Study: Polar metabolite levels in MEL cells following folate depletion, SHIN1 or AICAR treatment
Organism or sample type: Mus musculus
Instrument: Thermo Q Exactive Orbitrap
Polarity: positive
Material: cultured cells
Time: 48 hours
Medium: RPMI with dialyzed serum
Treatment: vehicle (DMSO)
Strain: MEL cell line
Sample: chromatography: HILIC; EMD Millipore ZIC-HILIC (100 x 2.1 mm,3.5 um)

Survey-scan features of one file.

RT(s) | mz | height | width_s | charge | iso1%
504 | 513.139 | 2.4e5 | 9 | - | -
504 | 303.119 | 2.2e5 | 17 | - | -
504 | 378.115 | 2.2e5 | 11 | - | -
504 | 263.076 | 2.1e5 | 25 | - | -
506 | 332.065 | 1.8e6 | 11 | 1 | 11
506 | 447.066 | 1.4e6 | 11 | 1 | 15
506 | 431.089 | 6.8e5 | 13 | 1 | 36
506 | 450.092 | 4.9e5 | 9 | 1 | 8
506 | 391.081 | 4.9e5 | 8 | 1 | 33
506 | 455.047 | 4.7e5 | 10 | 1 | 25
506 | 458.078 | 3.4e5 | 10 | - | -
506 | 331.030 | 2.6e5 | 9 | - | -
506 | 382.115 | 2.3e5 | 14 | - | -
507 | 113.071 | 1.6e6 | 14 | - | -
507 | 137.045 | 1.1e6 | 11 | - | -
507 | 297.028 | 1.0e6 | 11 | 1 | 4
507 | 278.087 | 9.3e5 | 20 | 1 | 13
507 | 214.071 | 8.9e5 | 14 | - | -
507 | 297.040 | 8.5e5 | 11 | - | -
507 | 136.062 | 6.6e5 | 32 | - | -
507 | 192.109 | 5.3e5 | 14 | - | -
507 | 235.063 | 4.7e5 | 20 | - | -
507 | 245.077 | 4.7e5 | 20 | - | -
507 | 284.077 | 4.6e5 | 16 | 1 | 6
507 | 266.087 | 4.6e5 | 20 | - | -
507 | 352.056 | 4.3e5 | 15 | - | -
507 | 91.039 | 4.1e5 | 11 | - | -
507 | 230.066 | 3.7e5 | 41 | - | -
507 | 264.072 | 3.6e5 | 20 | - | -
507 | 315.038 | 3.2e5 | 13 | - | -
507 | 212.084 | 2.6e5 | 50 | - | -
507 | 142.050 | 2.6e5 | 27 | - | -
507 | 446.077 | 2.6e5 | 15 | - | -
507 | 464.135 | 2.5e5 | 9 | 1 | 40
507 | 300.071 | 2.4e5 | 19 | - | -
507 | 410.042 | 2.2e5 | 16 | - | -
508 | 275.088 | 1.3e6 | 30 | - | -
508 | 257.077 | 8.8e5 | 13 | - | -
508 | 390.097 | 5.2e5 | 9 | 1 | 31
508 | 441.121 | 3.3e5 | 13 | - | -
